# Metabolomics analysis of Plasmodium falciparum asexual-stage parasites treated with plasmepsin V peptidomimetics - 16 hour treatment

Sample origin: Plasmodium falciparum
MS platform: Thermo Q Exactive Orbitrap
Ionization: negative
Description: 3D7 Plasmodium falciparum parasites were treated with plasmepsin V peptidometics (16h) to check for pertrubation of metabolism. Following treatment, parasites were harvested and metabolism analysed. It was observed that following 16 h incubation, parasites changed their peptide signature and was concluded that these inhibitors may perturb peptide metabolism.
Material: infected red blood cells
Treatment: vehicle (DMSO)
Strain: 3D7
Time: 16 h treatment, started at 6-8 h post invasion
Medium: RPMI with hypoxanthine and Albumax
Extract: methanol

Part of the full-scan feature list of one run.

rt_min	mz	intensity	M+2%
5.53	652.789	7.5e4	-
5.55	780.761	9.5e4	-
5.55	294.869	9.3e4	-
5.55	129.092	6.9e4	-
5.55	630.835	6.3e4	-
5.56	368.885	1.7e5	-
5.56	860.050	7.8e4	-
5.56	848.670	7.3e4	-
5.60	825.731	1.7e5	-
5.60	601.805	1.6e5	-
5.60	707.772	9.2e4	-
5.60	686.781	8.9e4	-
5.61	515.851	1.2e5	-
5.61	823.589	9.2e4	-
5.61	1116.637	8.5e4	-
5.63	188.911	1.6e5	-
5.63	122.977	1.2e5	-
5.63	122.953	1.2e5	-
5.63	100.974	9.9e4	-
5.63	130.087	6.8e4	-
5.64	188.973	1.1e5	-
5.64	294.938	7.6e4	-
5.64	719.766	7.2e4	-
5.66	368.384	2.3e5	-
5.66	745.560	1.3e5	-
5.66	863.567	7.1e4	-
5.66	800.775	6.9e4	-
5.67	813.738	7.2e4	-
5.69	822.754	8.5e4	-
5.69	580.314	8.4e4	-
5.69	716.791	7.8e4	-
5.69	282.940	6.4e4	-
5.69	156.943	5.8e4	-
5.71	769.775	6.7e4	-
5.71	274.926	6.1e4	-
5.72	790.547	6.5e4	-
5.72	170.997	6.5e4	-
5.74	767.417	1.2e5	-
5.74	290.030	7.1e4	-
5.74	547.828	7.0e4	-
5.75	613.801	1.8e5	-
5.75	652.792	7.9e4	-
5.75	633.300	7.3e4	-
5.77	654.789	2.5e5	-
5.77	188.968	1.3e5	-
5.77	728.561	1.0e5	-
5.77	228.901	8.9e4	-
5.77	666.282	8.7e4	-
5.77	122.983	8.5e4	-
5.77	122.950	7.5e4	-
5.77	100.997	7.5e4	-
5.77	548.826	6.0e4	-
5.79	188.917	1.1e5	-
5.79	833.744	8.6e4	-
5.79	686.281	8.2e4	-
5.79	580.813	6.4e4	-
5.80	779.581	1.0e5	-
5.82	873.381	9.2e4	-
5.82	872.664	5.9e4	-
5.83	931.697	9.9e4	-
5.83	325.904	7.8e4	-
5.83	504.860	5.9e4	-
5.85	845.645	8.1e4	-
5.85	780.591	6.8e4	-
5.85	204.913	5.6e4	-
5.87	895.655	9.4e4	-
5.87	178.096	5.5e4	-
5.88	242.948	3.2e5	-
5.90	791.743	3.0e5	-
5.90	966.015	9.1e4	-
5.90	898.212	9.0e4	-
5.90	100.979	8.0e4	-
5.90	850.612	5.7e4	-
5.90	163.994	5.7e4	-
5.91	957.657	1.3e5	-
5.91	758.780	1.1e5	-
5.91	188.910	1.1e5	-
5.91	312.011	8.5e4	-
5.91	228.979	6.5e4	-
5.91	122.986	6.2e4	-
5.91	152.072	5.6e4	-
5.93	176.976	3.3e5	-
5.93	172.134	2.7e5	-
5.93	613.300	1.1e5	-
5.93	959.671	1.0e5	-
5.93	136.983	9.3e4	-
5.93	739.263	8.5e4	-
5.93	652.790	6.8e4	-
5.93	828.536	6.4e4	-
5.95	348.888	1.9e5	-
5.95	838.060	8.2e4	-
5.95	91.639	8.0e4	-
5.95	866.719	7.5e4	-
5.96	188.907	1.2e5	-
5.96	228.888	8.8e4	-
5.96	294.869	8.5e4	-
5.96	122.951	7.8e4	-
5.98	739.762	1.1e5	-
5.98	122.958	1.0e5	-
5.98	812.542	1.0e5	-
5.98	557.842	9.7e4	-
5.98	961.685	8.1e4	-
5.98	146.025	6.6e4	-
5.98	878.705	5.8e4	-
5.99	1098.656	1.5e5	-
5.99	768.554	7.2e4	-
5.99	173.007	6.0e4	-
6.01	707.772	1.3e5	-
6.01	887.687	1.1e5	-
6.03	789.406	1.5e5	-
6.03	767.417	1.4e5	-
6.03	826.732	8.5e4	-
6.03	811.763	8.0e4	-
6.04	198.984	1.3e5	-
6.04	719.264	1.1e5	-
6.04	122.958	9.6e4	-
6.04	864.731	8.6e4	-
6.04	354.052	6.5e4	-
6.04	206.930	6.2e4	-
6.06	780.765	8.0e4	-
6.06	1116.638	6.7e4	-
6.06	580.814	4.9e4	-
6.07	401.370	2.6e5	-
6.07	643.798	1.3e5	-
6.07	495.842	1.0e5	-
6.07	860.049	9.7e4	-
6.07	800.773	6.5e4	-
6.07	838.561	5.7e4	-
6.09	876.692	3.1e5	-
6.09	855.728	7.6e4	-
6.09	906.736	4.9e4	-
6.11	431.868	2.2e5	-
6.11	473.860	1.6e5	-
6.11	736.799	8.6e4	-
6.11	504.860	7.9e4	-
6.11	420.877	7.4e4	-
6.11	683.820	6.2e4	-
6.12	897.712	2.1e5	-
6.12	749.763	1.2e5	-
6.12	100.979	8.9e4	-
6.12	178.051	6.7e4	-
6.12	825.229	6.5e4	-
6.12	853.757	5.6e4	-
6.14	353.049	2.3e5	-
6.14	158.991	1.9e5	-
6.14	674.799	1.2e5	-
6.14	861.674	7.8e4	-
6.14	334.918	6.3e4	-
6.15	610.825	1.2e5	-
6.15	895.370	1.0e5	-
6.15	652.787	6.3e4	-
6.15	895.653	6.1e4	-
6.15	732.428	5.7e4	-
6.17	188.972	1.1e5	-
6.17	228.975	8.1e4	-
6.17	700.532	6.5e4	-
6.17	780.592	5.5e4	-
6.17	390.380	5.4e4	-
6.19	696.778	1.7e5	-
6.19	100.973	6.3e4	-
6.19	979.637	5.0e4	-
6.20	694.810	1.2e5	-
6.20	848.666	1.0e5	-
6.20	228.901	7.0e4	-
6.20	779.583	6.0e4	-
6.22	860.049	9.8e4	-
6.22	1142.620	6.9e4	-
6.22	648.119	6.8e4	-
6.22	122.954	6.5e4	-
6.23	754.085	1.6e5	-
6.23	295.406	1.3e5	-
6.23	451.329	7.5e4	-
6.23	958.660	7.2e4	-
6.23	547.828	5.3e4	-
6.25	122.977	8.9e4	-
6.25	206.913	5.6e4	-
6.27	908.709	3.0e5	-
6.27	771.746	2.9e5	-
6.27	453.850	2.4e5	-
6.28	683.442	1.5e5	-
6.28	760.755	1.1e5	-
6.28	842.765	6.3e4	-
6.28	951.194	5.9e4	-
6.30	643.798	1.2e5	-
6.30	666.282	1.1e5	-
6.30	673.483	1.0e5	-
6.30	119.050	6.3e4	-
6.31	560.317	8.9e4	-
6.31	754.420	6.4e4	-
6.33	877.706	2.6e5	-
6.33	303.909	1.3e5	-
6.33	873.382	9.8e4	-
6.33	747.789	8.7e4	-
6.33	901.703	7.1e4	-
6.36	970.689	1.2e5	-
6.36	154.994	1.1e5	-
6.36	716.790	9.3e4	-
6.36	838.061	8.3e4	-
6.36	889.704	7.4e4	-
6.36	746.759	7.3e4	-
6.36	791.596	5.6e4	-
6.38	1037.660	7.3e4	-
6.38	878.211	5.9e4	-
6.38	772.749	5.8e4	-
6.38	741.528	5.2e4	-
6.39	983.674	1.5e5	-
6.39	473.860	1.4e5	-
6.39	1003.674	6.6e4	-
6.39	524.869	6.0e4	-
6.39	895.656	5.8e4	-
6.41	732.094	1.5e5	-
6.41	515.850	1.4e5	-
6.41	705.800	8.8e4	-
6.41	800.773	8.4e4	-
6.41	420.876	6.8e4	-
6.41	630.834	5.9e4	-
6.43	864.730	8.0e4	-
6.43	122.958	7.9e4	-
6.43	599.832	7.7e4	-
6.43	100.979	6.8e4	-
6.43	786.531	5.7e4	-
6.43	979.638	5.2e4	-
6.44	730.785	6.7e4	-
6.44	853.756	5.2e4	-
6.44	1015.680	5.1e4	-
6.44	122.033	5.1e4	-
6.44	906.736	5.0e4	-
6.46	789.407	1.2e5	-
6.46	886.729	7.4e4	-
6.46	91.638	6.9e4	-
6.47	802.743	2.3e5	-
6.47	950.691	1.3e5	-
6.47	547.827	6.1e4	-
6.49	122.952	8.0e4	-
6.49	944.025	7.6e4	-
6.49	100.974	6.9e4	-
6.51	129.017	9.4e4	-
6.51	772.248	8.1e4	-
6.51	250.037	7.5e4	-
6.51	377.983	5.4e4	-
6.51	228.901	5.3e4	-
6.52	758.777	1.1e5	-
6.52	188.911	9.8e4	-
6.52	228.894	8.3e4	-
6.52	294.938	7.0e4	-
6.52	100.993	6.3e4	-
6.52	727.780	5.2e4	-
6.52	206.917	5.0e4	-
6.54	719.765	1.0e5	-
6.54	91.639	7.5e4	-
6.54	548.827	6.6e4	-
6.56	866.719	8.7e4	-
6.57	495.841	1.1e5	-
6.59	724.774	7.2e4	-
6.60	1003.671	9.6e4	-
6.60	939.707	7.8e4	-
6.60	168.067	5.7e4	-
6.60	905.561	5.3e4	-
6.62	780.761	1.1e5	-
6.62	1142.620	6.2e4	-
6.64	123.902	8.4e4	-
6.64	860.051	8.1e4	-
6.65	652.814	9.5e4	-
6.65	774.545	5.3e4	-
6.67	686.282	9.1e4	-
6.67	580.815	5.8e4	-
6.67	719.098	5.6e4	-
6.69	897.711	1.8e5	-
6.69	727.781	7.1e4	-
6.69	702.791	5.5e4	-
6.70	560.818	6.0e4	-
6.70	811.764	5.8e4	-
6.70	835.531	5.1e4	-
6.72	931.193	7.1e4	-
6.72	992.691	6.2e4	-
6.73	764.570	1.1e5	-
6.73	524.868	7.0e4	-
6.73	903.717	6.9e4	-
6.73	728.560	6.6e4	-
6.73	717.447	6.2e4	-
6.75	188.911	6.7e4	-
6.77	248.582	1.0e5	-
6.77	122.958	7.1e4	-
6.77	185.112	5.2e4	-
6.77	249.079	5.1e4	-
6.78	844.573	5.2e4	-
6.80	663.807	1.1e5	-
6.80	122.951	6.1e4	-
6.82	188.968	9.9e4	-
6.82	228.970	8.4e4	-
6.82	188.906	7.6e4	-
6.82	122.983	7.0e4	-
6.82	100.997	6.7e4	-
6.82	695.466	6.4e4	-
6.82	979.348	5.8e4	-
6.83	643.798	1.1e5	-
6.83	898.213	5.0e4	-
6.85	866.720	7.9e4	-
6.85	641.825	7.3e4	-
6.86	122.978	7.0e4	-
6.86	188.916	5.9e4	-
6.88	928.720	5.3e4	-
6.88	1089.638	5.3e4	-
6.90	716.791	7.9e4	-
6.90	451.330	7.3e4	-
6.90	735.532	6.3e4	-
6.90	100.993	4.9e4	-
6.91	673.483	8.1e4	-
6.91	789.784	6.1e4	-
6.91	701.516	5.5e4	-
6.91	749.541	5.5e4	-
6.93	730.787	6.9e4	-
6.95	1142.618	5.9e4	-
6.95	661.452	4.9e4	-
6.96	1014.675	3.0e5	-
6.96	601.806	1.7e5	-
6.96	226.164	9.2e4	-
6.96	188.963	6.2e4	-
6.96	667.424	6.0e4	-
6.96	250.145	5.3e4	-
6.98	580.315	7.5e4	-
6.98	157.051	6.1e4	-
6.98	966.013	6.0e4	-
6.98	101.061	5.0e4	-
6.99	621.817	1.8e5	-
6.99	353.049	1.4e5	-
6.99	864.733	7.5e4	-
6.99	725.810	5.5e4	-
7.01	736.799	8.3e4	-
7.01	727.780	8.2e4	-
7.01	1089.638	5.9e4	-
7.01	163.994	5.0e4	-
7.01	845.231	5.0e4	-
7.01	944.027	4.8e4	-
7.03	1036.656	3.3e5	-
7.03	694.809	8.2e4	-
7.03	895.370	7.0e4	-
7.03	108.996	5.8e4	-
7.04	495.842	1.2e5	-
7.04	188.968	7.7e4	-
7.04	228.969	6.9e4	-
7.04	228.901	5.7e4	-
7.06	844.728	2.5e5	-
7.06	707.772	1.2e5	-
7.06	666.282	8.5e4	-
7.06	557.842	8.4e4	-
7.06	738.112	6.6e4	-
7.08	135.971	5.3e4	-
7.08	724.774	5.0e4	-
7.08	103.413	4.8e4	-
7.09	568.834	2.0e5	-
7.09	537.833	1.6e5	-
7.09	85.027	1.0e5	-
7.09	652.816	7.4e4	-
7.09	747.789	6.4e4	-
7.09	825.230	6.2e4	-
7.09	504.859	5.3e4	-
7.09	143.035	5.0e4	-
7.09	630.835	5.0e4	-
7.11	652.788	9.7e4	-
7.11	861.674	9.7e4	-
7.11	284.268	7.3e4	-
7.11	705.799	6.2e4	-
7.11	1003.670	5.9e4	-
7.11	655.292	5.3e4	-
7.12	760.755	1.4e5	-
7.12	931.696	1.1e5	-
7.12	758.778	8.6e4	-
7.12	666.781	8.6e4	-
7.12	813.737	8.1e4	-
7.12	769.772	6.4e4	-
7.12	686.782	6.1e4	-
7.12	1116.639	6.0e4	-
7.14	614.802	8.2e4	-
7.14	633.296	8.0e4	-
7.14	772.248	7.1e4	-
7.16	526.833	2.1e5	-
7.16	188.973	7.6e4	-
7.16	228.976	6.5e4	-
7.16	683.771	5.3e4	-
7.16	972.685	5.1e4	-
7.17	811.763	5.0e4	-
7.21	886.728	9.8e4	-
7.21	420.877	6.3e4	-
7.21	992.694	5.7e4	-
7.21	100.979	5.7e4	-
7.21	724.773	5.3e4	-
7.22	739.262	8.4e4	-
7.22	178.096	5.1e4	-
7.24	855.729	7.2e4	-
7.27	613.299	1.1e5	-
7.27	833.744	8.3e4	-
7.27	188.968	6.0e4	-
7.27	265.148	5.2e4	-
7.29	136.999	2.8e5	-
7.29	599.834	5.6e4	-
7.30	610.825	1.0e5	-
7.32	199.170	1.3e5	-
7.32	165.019	7.3e4	-
7.34	102.990	6.7e4	-
